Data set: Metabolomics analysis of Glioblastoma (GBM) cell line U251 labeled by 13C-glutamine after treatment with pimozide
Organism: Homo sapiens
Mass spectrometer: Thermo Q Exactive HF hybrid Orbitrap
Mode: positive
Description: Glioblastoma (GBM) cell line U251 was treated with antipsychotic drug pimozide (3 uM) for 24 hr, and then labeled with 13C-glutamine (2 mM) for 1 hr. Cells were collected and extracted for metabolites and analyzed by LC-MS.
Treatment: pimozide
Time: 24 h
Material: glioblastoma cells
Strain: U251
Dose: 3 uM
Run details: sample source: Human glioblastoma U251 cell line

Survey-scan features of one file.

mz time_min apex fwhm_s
222.112 6.66 2.0e5 11
170.117 6.66 2.0e5 2
125.071 6.66 1.8e5 10
254.102 6.66 1.7e5 1
306.190 6.66 1.6e5 3
161.092 6.66 1.5e5 2
192.032 6.66 1.2e6 2
123.055 6.66 7.4e5 5
104.107 6.66 7.0e5 12
146.027 6.66 4.1e5 3
296.258 6.66 2.6e5 3
279.159 6.66 1.6e5 10
152.070 6.66 3.3e5 8
151.053 6.66 3.1e5 2
171.149 6.66 2.9e5 24
132.077 6.66 1.5e5 4
219.142 6.66 5.7e5 6
435.162 6.66 3.1e5 4
447.162 6.66 1.8e5 4
129.066 6.67 5.4e5 2
224.128 6.67 4.6e5 12
131.081 6.67 3.4e5 4
318.190 6.67 1.9e5 4
475.190 6.67 1.6e5 5
114.091 6.67 3.5e5 11
419.165 6.67 3.3e5 4
431.164 6.67 2.0e5 4
359.146 6.67 1.9e5 6
493.201 6.67 1.5e5 4
287.089 6.68 1.0e6 11
361.125 6.68 7.5e5 7
299.089 6.68 5.8e5 8
373.125 6.68 4.1e5 6
375.141 6.68 2.8e5 5
102.128 6.68 2.7e5 12
313.105 6.68 2.3e5 8
271.075 6.68 1.9e5 5
417.151 6.68 1.8e5 8
69.045 6.68 3.3e5 12
74.096 6.68 2.5e5 12
191.164 6.68 1.5e5 11
176.992 6.68 2.1e5 4
345.130 6.69 7.0e5 8
271.094 6.69 2.0e5 6
295.128 6.70 2.6e5 3
301.104 6.70 4.7e5 8
357.130 6.70 3.7e5 8
311.089 6.70 1.7e5 9
285.110 6.70 1.8e5 8
225.052 6.71 2.0e5 11
268.104 6.71 4.8e5 3
487.177 6.71 7.8e5 2
283.115 6.71 2.5e5 9
210.110 6.72 1.6e5 9
357.152 6.72 1.6e5 9
255.120 6.72 1.6e5 10
209.078 6.72 1.6e5 8
155.974 6.73 3.7e5 11
189.123 6.73 2.5e5 3
269.136 6.74 2.9e5 10
313.162 6.74 1.8e5 10
163.042 6.74 2.2e5 4
233.063 6.76 3.0e5 3
255.097 6.76 2.5e5 5
267.120 6.76 2.2e5 10
285.130 6.76 3.0e5 10
171.076 6.76 5.4e5 4
345.151 6.76 3.0e5 9
156.102 6.77 2.4e5 5
258.662 6.77 5.4e5 3
271.115 6.77 6.1e5 10
203.052 6.77 4.7e5 3
385.128 6.77 4.1e5 3
385.184 6.77 2.2e5 9
341.156 6.77 2.1e5 9
211.094 6.77 2.1e5 9
403.196 6.77 1.6e5 9
253.104 6.78 1.9e5 9
343.172 6.78 1.5e5 10
140.068 6.78 1.5e5 6
329.156 6.78 5.0e5 10
263.073 6.78 1.7e5 6
369.188 6.78 1.5e5 9
327.141 6.78 2.0e5 9
250.081 6.79 4.9e5 6
197.079 6.79 3.2e5 9
311.146 6.79 2.6e5 9
173.078 6.79 2.3e5 10
330.139 6.80 1.9e5 3
335.094 6.80 1.9e5 3
371.112 6.81 2.1e5 2
147.076 6.81 2.2e5 2
144.982 6.81 1.8e5 6
100.075 6.81 2.6e5 3
213.052 6.81 2.0e5 10
101.060 6.82 3.7e5 2
120.102 6.82 2.8e5 7
219.132 6.82 1.5e5 2
284.158 6.82 1.8e5 2
327.120 6.82 3.3e5 2
283.094 6.82 3.0e5 11
269.078 6.82 2.1e5 10
152.022 6.83 4.8e5 1
343.115 6.83 2.9e5 11
156.042 6.83 2.5e5 1
300.131 6.83 1.9e5 1
351.069 6.83 1.5e5 1
266.055 6.83 4.2e5 1
401.156 6.83 3.4e5 1
385.161 6.83 1.6e5 2
475.193 6.83 1.5e5 1
329.135 6.83 1.5e5 1
82.945 6.83 1.6e5 5
80.948 6.84 4.9e5 5
96.922 6.84 4.4e5 2
360.750 6.84 1.9e5 1
180.105 6.84 6.3e5 2
246.912 6.84 2.7e5 2
60.064 6.84 1.2e6 2
232.896 6.84 1.7e5 1
98.919 6.84 1.6e5 2
156.076 6.84 9.5e5 3
179.035 6.84 6.3e5 1
112.895 6.84 6.2e5 2
114.893 6.84 2.3e5 2
207.988 6.84 2.1e5 1
262.885 6.84 2.0e5 1
206.886 6.85 1.1e6 1
384.907 6.85 8.4e5 1
276.871 6.85 7.4e5 1
234.917 6.85 5.6e5 1
454.852 6.85 5.5e5 1
522.839 6.85 4.8e5 1
440.838 6.85 4.6e5 1
290.847 6.85 4.5e5 1
358.873 6.85 4.3e5 1
386.865 6.85 4.3e5 1
536.856 6.85 4.3e5 1
304.902 6.85 4.2e5 1
372.849 6.85 4.2e5 1
304.862 6.85 4.0e5 1
466.909 6.85 3.9e5 1
188.074 6.85 3.7e5 1
604.840 6.85 3.5e5 1
508.865 6.85 3.2e5 1
222.899 6.85 3.2e5 1
426.861 6.85 3.1e5 1
508.824 6.85 3.0e5 1
590.825 6.85 3.0e5 1
468.869 6.85 2.9e5 1
550.871 6.85 2.8e5 1
181.033 6.85 2.6e5 1
316.919 6.85 2.5e5 1
208.883 6.85 2.1e5 0
672.827 6.85 2.0e5 1
386.905 6.85 2.0e5 1
328.884 6.85 2.0e5 1
658.811 6.85 1.8e5 1
398.922 6.85 1.5e5 1
520.882 6.85 1.2e6 1
300.945 6.85 9.6e5 1
492.850 6.85 8.3e5 1
247.165 6.85 7.8e5 1
588.867 6.85 7.8e5 1
192.910 6.85 7.1e5 1
394.873 6.85 6.9e5 1
342.860 6.85 6.5e5 1
534.898 6.85 6.0e5 1
574.852 6.85 5.3e5 1
382.949 6.85 5.1e5 1
532.939 6.85 5.0e5 1
602.883 6.85 4.9e5 1
656.852 6.85 4.8e5 1
410.888 6.85 4.6e5 1
738.856 6.85 3.7e5 1
670.870 6.85 3.5e5 1
410.847 6.85 3.5e5 1
140.082 6.85 3.2e5 1
560.836 6.85 2.9e5 1
522.881 6.85 2.7e5 1
724.841 6.85 2.6e5 1
642.837 6.85 2.5e5 1
678.875 6.85 2.3e5 1
616.898 6.85 2.1e5 1
478.874 6.85 2.0e5 1
612.848 6.85 2.0e5 1
452.932 6.85 2.0e5 0
478.836 6.85 1.9e5 0
548.913 6.85 1.9e5 0
574.896 6.85 1.6e5 1
536.897 6.85 1.6e5 0
65.244 6.85 1.6e5 1
476.876 6.85 1.2e6 1
586.910 6.85 1.2e6 1
366.974 6.85 1.1e6 1
450.936 6.85 1.1e6 1
558.878 6.85 1.0e6 1
640.880 6.85 8.2e5 1
516.965 6.85 7.5e5 1
378.899 6.85 7.4e5 1
654.895 6.85 7.2e5 1
108.948 6.85 6.7e5 1
722.881 6.85 5.3e5 1
600.926 6.85 4.7e5 1
626.863 6.85 4.6e5 1
544.865 6.85 4.3e5 1
325.132 6.85 4.3e5 2
708.866 6.85 4.3e5 1
668.911 6.85 3.7e5 1
736.898 6.85 3.6e5 1
163.097 6.85 3.4e5 1
694.849 6.85 2.7e5 1
446.887 6.85 2.6e5 1
139.098 6.85 1.8e5 1
638.922 6.85 1.2e6 1
624.906 6.85 8.7e5 1
584.952 6.85 8.5e5 1
652.938 6.85 6.5e5 1
610.890 6.85 6.1e5 1
127.123 6.85 5.6e5 1
706.908 6.85 5.4e5 1
91.980 6.85 5.3e5 6
720.924 6.85 4.9e5 1
692.892 6.85 4.8e5 1
528.890 6.85 4.6e5 1
285.155 6.85 3.7e5 2
448.977 6.85 3.7e5 1
774.893 6.85 2.5e5 1
459.947 6.86 3.1e5 1
78.390 6.86 2.8e5 1
159.967 6.86 2.7e5 1
176.936 6.86 2.6e5 1
662.904 6.86 2.6e5 1
788.909 6.86 2.5e5 1
704.949 6.86 5.0e5 1
650.979 6.86 3.0e5 1
419.991 6.86 2.8e5 1
541.950 6.86 2.7e5 1
270.001 6.86 2.7e5 1
744.907 6.86 2.4e5 1
760.877 6.86 2.4e5 1
555.965 6.86 2.3e5 1
228.955 6.86 2.3e5 1
666.953 6.86 2.2e5 1
430.913 6.86 2.0e5 1
568.978 6.86 1.0e6 1
676.917 6.86 5.0e5 1
487.979 6.86 3.2e5 1
758.920 6.86 2.9e5 1
191.125 6.86 2.7e5 1
582.993 6.86 2.6e5 1
772.936 6.86 2.6e5 1
377.944 6.86 2.2e5 1
636.964 6.86 7.7e5 1
230.938 6.86 2.7e5 5
718.965 6.86 2.1e5 1
515.007 6.86 1.9e5 1
218.138 6.86 6.4e5 5
401.155 6.86 3.0e5 2
327.119 6.86 2.1e5 1
580.903 6.86 1.8e5 1
228.099 6.87 9.8e5 4
345.130 6.87 3.8e5 3
171.172 6.87 2.0e5 1
208.916 6.87 1.9e5 1
217.104 6.87 1.6e5 1
172.030 6.87 4.3e5 2
192.014 6.87 1.2e6 3
133.074 6.87 9.4e5 2
152.022 6.87 2.9e5 2
343.114 6.87 2.2e5 2
260.002 6.87 1.8e5 1
373.124 6.87 1.8e5 1
162.112 6.87 1.5e5 2
287.089 6.87 4.8e5 3
361.125 6.87 2.9e5 3
299.088 6.87 2.5e5 3
357.130 6.87 2.1e5 3
301.104 6.87 2.1e5 2
283.094 6.87 2.1e5 1
417.151 6.87 1.5e5 1
112.112 6.88 5.1e5 6
72.081 6.88 1.7e5 2
263.146 6.88 1.5e5 2
114.066 6.88 4.0e5 3
171.036 6.88 2.4e5 2
258.043 6.88 3.5e5 3
204.227 6.88 8.0e5 9
147.168 6.88 7.2e5 6
244.027 6.89 5.5e5 3
326.030 6.89 3.6e5 3
312.015 6.89 2.9e5 3
250.081 6.89 9.2e5 5
332.084 6.89 1.6e5 2
166.053 6.90 5.1e5 4
318.068 6.90 2.5e5 3
483.982 6.90 1.7e5 2
387.963 6.90 4.2e5 3
305.960 6.90 7.5e5 3
237.973 6.90 7.0e5 3
185.960 6.90 5.0e5 2
210.017 6.90 4.6e5 3
401.978 6.90 3.9e5 2
333.991 6.90 3.5e5 2
171.981 6.90 2.3e5 2
299.984 6.90 1.8e5 2
135.022 6.90 1.5e5 2
188.035 6.91 6.1e5 3
216.022 6.91 3.5e5 3
269.135 6.91 1.5e5 2
251.988 6.91 9.8e5 3
269.992 6.91 8.2e5 3
202.006 6.91 2.6e5 2
319.975 6.91 9.9e5 3
469.966 6.91 2.8e5 2
455.950 6.91 2.0e5 1
551.969 6.91 1.8e5 3
516.003 6.91 1.6e5 1
345.151 6.91 1.5e5 2
285.967 6.91 1.5e5 1
298.024 6.91 5.0e5 3
366.011 6.91 3.1e5 1
149.992 6.91 2.4e5 3
537.953 6.91 2.1e5 2
262.006 6.92 1.6e5 2
311.025 6.92 1.6e5 2
305.069 6.92 2.2e5 2
180.003 6.92 1.2e6 3
315.977 6.92 2.4e5 2
448.014 6.92 1.9e5 2
102.055 6.93 7.8e5 3
351.998 6.93 2.7e5 3
142.047 6.93 2.6e5 1
373.056 6.93 2.0e5 1
434.000 6.93 3.0e5 3
219.062 6.93 2.1e5 1
232.016 6.93 1.2e6 3
382.006 6.93 1.1e6 3
396.022 6.93 1.0e6 3
74.060 6.93 6.9e5 3
378.068 6.93 5.9e5 3
367.990 6.93 3.7e5 2
329.993 6.93 3.6e5 2
391.121 6.93 3.0e5 2
613.998 6.93 2.5e5 2
560.027 6.93 2.0e5 1
421.131 6.93 1.0e6 2
531.997 6.93 5.3e5 3
449.994 6.93 5.2e5 3
546.013 6.93 4.6e5 3
410.038 6.93 3.4e5 2
599.984 6.93 2.2e5 2
464.009 6.94 8.0e5 3
478.025 6.94 4.8e5 3
489.119 6.94 2.3e5 2
517.981 6.94 3.0e5 2
67.189 6.94 1.8e5 3
66.773 6.94 1.6e5 2
221.018 6.94 6.5e5 4
302.073 6.94 5.7e5 3
350.083 6.94 4.2e5 2
498.070 6.95 1.2e6 4
364.052 6.95 1.1e6 3
444.097 6.95 1.0e6 4
484.054 6.95 5.6e5 4
106.996 6.95 3.5e5 1
580.071 6.95 3.2e5 2
364.099 6.95 2.9e5 3
566.055 6.95 2.8e5 2
67.191 6.95 3.9e5 2
62.857 6.95 1.7e5 3
298.063 6.95 7.1e5 3
64.857 6.95 4.6e5 4
662.904 6.95 4.1e5 5
228.955 6.95 4.0e5 10
594.919 6.95 9.7e5 10
362.925 6.95 9.6e5 11
512.085 6.95 8.7e5 3
377.944 6.95 3.9e5 8
431.084 6.95 3.8e5 3
417.069 6.95 3.1e5 2
527.934 6.95 2.9e5 2
570.935 6.95 2.6e5 1
66.774 6.95 2.6e5 1
580.902 6.96 3.2e5 3
92.981 6.96 2.9e5 3
64.855 6.96 2.3e5 4
227.954 6.96 9.6e5 12
260.114 6.96 6.7e5 3
430.913 6.96 4.6e5 5
615.940 6.96 2.9e5 1
854.937 6.96 2.5e5 2
676.918 6.97 8.7e5 9
537.194 6.97 5.7e5 3
148.034 6.97 5.0e5 3
309.957 6.97 4.9e5 10
609.935 6.97 2.4e5 4
66.773 6.97 2.1e5 1
86.060 6.97 2.5e5 1
87.044 6.97 2.2e5 1
